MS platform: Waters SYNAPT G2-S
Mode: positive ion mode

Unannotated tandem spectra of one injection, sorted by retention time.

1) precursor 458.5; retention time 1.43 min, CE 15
(76.1, 23); (91.0, 50); (119.1, 20); (180.1, 20); (212.2, 189); (213.2, 35); (213.2, 48); (302.9, 19); (326.8, 18); (347.8, 33); (359.3, 20); (366.2, 17); (366.4, 436); (367.4, 60); (367.4, 90); (458.5, 999); (458.5, 18)

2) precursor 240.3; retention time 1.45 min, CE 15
(61.0, 45); (78.8, 52); (84.1, 40); (84.7, 47); (86.1, 28); (94.0, 66); (99.0, 23); (112.1, 22); (119.1, 38); (132.1, 42); (159.0, 19); (170.1, 33); (185.0, 37); (185.4, 19); (193.1, 31); (204.2, 34); (227.1, 47); (240.2, 24); (240.3, 999)

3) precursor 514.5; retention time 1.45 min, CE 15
(58.1, 26); (91.0, 43); (226.2, 52); (240.3, 197); (241.3, 75); (275.8, 20); (407.7, 40); (422.5, 433); (423.5, 207); (423.5, 43); (514.2, 20); (514.5, 999)

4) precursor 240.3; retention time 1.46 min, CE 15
(112.1, 35); (117.9, 18); (141.8, 17); (160.0, 41); (186.9, 26); (191.0, 47); (198.1, 24); (226.0, 15); (233.5, 15); (238.3, 51); (240.2, 24); (240.3, 999)

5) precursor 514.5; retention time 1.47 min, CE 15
(91.0, 22); (112.9, 16); (160.9, 28); (240.3, 148); (241.3, 32); (332.1, 23); (374.1, 18); (422.5, 379); (423.5, 130); (424.5, 27); (490.7, 19); (514.5, 999)

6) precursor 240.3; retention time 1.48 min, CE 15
(58.5, 21); (84.1, 18); (98.1, 20); (99.0, 21); (107.1, 17); (145.1, 12); (158.4, 22); (160.0, 30); (162.0, 19); (188.3, 15); (188.4, 40); (191.0, 21); (192.0, 15); (200.7, 40); (203.0, 22); (203.0, 19); (203.2, 16); (207.0, 15); (207.1, 18); (226.6, 22); (240.3, 999); (240.4, 15)

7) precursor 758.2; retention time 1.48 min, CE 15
(73.0, 64); (144.9, 53); (147.1, 246); (207.0, 150); (221.1, 391); (225.0, 62); (267.0, 118); (281.0, 999); (282.0, 132); (283.0, 116); (327.0, 104); (341.0, 301); (341.0, 148); (342.0, 196); (355.1, 198); (415.0, 112); (415.0, 60); (429.1, 172); (430.1, 163); (503.1, 101); (639.5, 68); (758.2, 383)

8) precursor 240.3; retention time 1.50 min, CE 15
(72.1, 21); (83.9, 15); (99.0, 24); (99.1, 15); (112.1, 19); (127.0, 10); (143.1, 8); (152.1, 9); (158.1, 17); (166.7, 10); (199.5, 14); (212.2, 16); (224.2, 10); (240.3, 999); (240.6, 32)

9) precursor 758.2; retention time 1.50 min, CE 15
(147.1, 291); (207.0, 105); (207.0, 82); (221.1, 229); (267.0, 180); (281.0, 999); (282.0, 252); (283.0, 164); (328.0, 60); (341.0, 591); (355.1, 141); (356.1, 66); (401.0, 64); (415.0, 139); (416.0, 99); (429.1, 94); (430.1, 114); (431.1, 90); (503.1, 245); (504.1, 62); (527.0, 70); (758.2, 465)

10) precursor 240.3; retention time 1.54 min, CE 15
(187.8, 193); (240.3, 999); (240.3, 656)

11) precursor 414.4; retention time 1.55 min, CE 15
(85.0, 231); (95.1, 44); (100.0, 27); (109.1, 26); (128.9, 45); (158.1, 79); (165.1, 34); (191.2, 52); (229.2, 23); (251.1, 28); (299.9, 41); (313.2, 121); (313.2, 42); (327.0, 51); (328.9, 23); (330.2, 22); (332.9, 41); (345.0, 31); (357.6, 37); (414.3, 24); (414.4, 999); (414.5, 40)

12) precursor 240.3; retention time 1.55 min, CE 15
(72.1, 58); (98.0, 37); (99.0, 52); (99.4, 22); (100.9, 64); (101.9, 46); (141.0, 22); (160.0, 48); (197.1, 31); (205.1, 79); (207.0, 22); (212.0, 28); (221.2, 22); (223.3, 40); (240.3, 999); (240.3, 238)
